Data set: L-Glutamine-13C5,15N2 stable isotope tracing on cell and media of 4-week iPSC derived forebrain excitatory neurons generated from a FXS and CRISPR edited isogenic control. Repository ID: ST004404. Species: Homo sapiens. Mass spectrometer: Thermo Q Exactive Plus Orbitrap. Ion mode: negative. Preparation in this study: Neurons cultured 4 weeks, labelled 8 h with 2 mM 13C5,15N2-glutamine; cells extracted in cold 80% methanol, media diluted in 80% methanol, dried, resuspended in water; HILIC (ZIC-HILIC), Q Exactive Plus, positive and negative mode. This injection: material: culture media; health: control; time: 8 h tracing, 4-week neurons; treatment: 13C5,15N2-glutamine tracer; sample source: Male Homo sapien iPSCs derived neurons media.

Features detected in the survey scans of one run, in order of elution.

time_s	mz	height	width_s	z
21	105.045	5.8e5	25	-
21	171.067	5.5e5	25	1
21	148.051	5.4e5	25	1
21	157.051	5.1e5	25	1
21	136.051	4.8e5	25	1
21	122.035	4.7e5	25	-
21	133.051	4.5e5	25	1
21	159.067	3.8e5	25	-
21	186.078	3.8e5	25	-
21	124.051	3.7e5	25	-
21	163.062	3.6e5	25	-
21	147.067	3.2e5	25	-
21	93.008	3.0e5	25	-
21	175.062	2.9e5	25	-
21	162.066	2.6e5	25	-
21	138.066	2.5e5	25	-
21	114.018	2.5e5	35	-
21	146.071	2.3e5	25	-
21	172.062	2.3e5	25	-
21	189.078	2.3e5	25	-
21	125.035	2.2e5	35	-
21	173.082	2.2e5	25	-
21	177.077	2.2e5	25	-
21	149.046	2.1e5	25	-
21	146.035	2.0e5	25	-
21	187.062	1.8e5	25	-
21	116.024	1.7e5	25	-
21	202.073	1.7e5	12	-
21	184.062	1.6e5	23	-
21	88.039	1.5e5	41	-
21	150.030	1.4e5	25	-
21	123.019	1.4e5	25	-
21	138.030	1.4e5	25	-
21	161.082	1.4e5	25	-
21	158.046	1.3e5	10	-
21	214.073	1.3e5	23	-
21	165.077	1.3e5	25	-
21	135.030	1.2e5	25	-
21	94.003	1.1e5	12	-
21	120.019	1.1e5	12	-
